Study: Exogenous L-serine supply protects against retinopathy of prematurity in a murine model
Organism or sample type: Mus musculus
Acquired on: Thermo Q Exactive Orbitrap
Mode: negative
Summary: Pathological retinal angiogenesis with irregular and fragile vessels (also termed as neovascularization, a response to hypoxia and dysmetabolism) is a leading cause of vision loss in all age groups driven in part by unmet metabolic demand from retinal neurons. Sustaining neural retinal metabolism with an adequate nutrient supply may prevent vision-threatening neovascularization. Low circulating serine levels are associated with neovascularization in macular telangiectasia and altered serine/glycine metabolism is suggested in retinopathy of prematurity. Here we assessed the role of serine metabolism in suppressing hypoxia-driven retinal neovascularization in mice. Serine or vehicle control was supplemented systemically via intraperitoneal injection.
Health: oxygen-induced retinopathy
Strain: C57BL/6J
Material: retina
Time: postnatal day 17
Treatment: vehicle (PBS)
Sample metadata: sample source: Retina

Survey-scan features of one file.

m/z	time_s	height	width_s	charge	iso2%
196.8652	317	2.9e4	43	-	-
94.9960	317	2.5e4	32	-	-
194.8671	318	3.0e4	15	-	-
107.9327	320	2.8e4	48	-	-
135.0297	321	4.4e4	18	-	-
210.9239	321	1.8e4	6	-	-
117.0192	323	5.4e4	22	-	-
120.0188	323	5.4e4	11	-	-
186.9041	323	2.0e4	6	-	-
120.9909	323	1.3e4	19	-	-
227.0659	324	4.8e4	20	-	-
248.8922	324	3.3e4	6	-	-
75.0075	324	1.4e4	44	-	-
290.0617	325	4.9e4	16	-	-
267.8851	325	2.2e4	7	-	-
222.0618	325	1.9e4	18	-	-
209.9476	327	4.3e4	12	-	-
134.0580	327	2.4e4	16	-	-
161.9120	328	2.1e4	12	-	-
72.9918	329	3.9e4	7	-	-
100.0027	329	1.5e4	9	-	-
153.0290	329	1.3e4	47	-	-
119.9690	331	2.9e4	7	-	-
162.9383	331	1.3e4	12	-	-
99.0009	332	6.0e4	13	-	-
150.9194	332	3.1e4	16	-	-
225.9251	332	2.5e4	12	-	-
302.9172	332	1.4e4	18	-	-
120.9926	333	3.9e4	13	-	-
210.9241	333	2.7e4	12	-	-
339.9259	333	1.2e4	13	-	-
208.9259	335	6.7e4	22	-	-
235.9521	335	5.7e4	26	-	-
87.0439	335	3.5e4	23	-	-
163.0974	335	1.4e4	32	-	-
313.9295	336	3.6e4	13	-	-
84.7680	336	1.4e4	11	-	-
252.0865	336	1.3e4	30	-	-
87.0075	337	9.7e4	17	-	-
107.0145	337	3.4e4	16	-	-
169.0537	337	3.2e4	16	-	-
232.1176	337	2.0e4	32	-	-
135.9694	337	1.4e4	33	-	-
106.0120	339	2.8e4	15	-	-
178.9519	339	2.4e4	21	-	-
96.9588	340	3.0e4	5	-	-
162.9803	340	2.5e4	19	-	-
146.9068	340	2.1e4	30	-	-
135.0184	340	1.2e4	16	-	-
106.0592	341	9.6e4	7	-	-
134.0581	341	2.3e4	12	-	-
94.9962	341	2.3e4	27	-	-
105.0195	341	2.2e4	16	-	-
167.9779	341	1.4e4	13	-	-
150.0003	341	1.4e4	15	-	-
235.0723	341	1.2e4	26	-	-
78.3920	343	1.3e4	27	-	-
188.0644	343	1.2e4	19	-	-
185.0566	343	1.2e4	26	-	-
176.9537	344	5.3e4	25	-	-
106.0201	345	9.0e4	11	-	-
106.0596	345	8.7e4	16	-	-
107.0553	345	3.2e4	22	-	-
193.0715	345	3.1e4	56	-	-
292.8902	347	1.7e4	16	-	-
232.9232	348	4.6e4	19	-	-
194.9383	348	2.9e4	21	-	-
107.0546	349	3.2e4	7	-	-
178.0800	349	1.3e4	53	-	-
174.0850	349	1.2e4	33	-	-
120.0188	351	5.5e4	47	-	-
106.0195	352	7.8e4	8	-	-
135.0297	352	4.5e4	25	-	-
197.0565	352	2.4e4	29	-	-
267.8850	352	2.3e4	19	-	-
197.9656	352	1.6e4	71	-	-
96.0441	352	1.6e4	21	-	-
294.1096	352	1.2e4	22	-	-
205.0716	354	2.7e4	61	-	-
83.0101	354	1.2e4	52	-	-
189.0323	355	8.0e4	21	-	-
265.8868	355	3.1e4	26	-	-
134.0581	355	2.3e4	12	-	-
305.9763	355	1.7e4	10	-	-
78.3918	355	1.6e4	40	-	-
121.0280	355	1.5e4	14	-	-
230.0669	355	1.3e4	48	-	-
296.1253	355	1.2e4	17	-	-
229.9347	355	1.2e4	19	-	-
134.0728	356	8.0e4	6	-	-
107.0146	356	3.2e4	42	-	-
202.1070	356	1.8e4	23	-	-
69.9232	356	1.4e4	27	-	-
222.0306	356	1.3e4	11	-	-
217.1076	356	1.3e4	28	-	-
129.0905	357	1.2e4	22	-	-
132.0303	357	1.2e4	60	-	-
69.0081	359	2.7e4	55	-	-
155.0446	359	2.4e4	28	-	-
224.0220	359	1.8e4	20	-	-
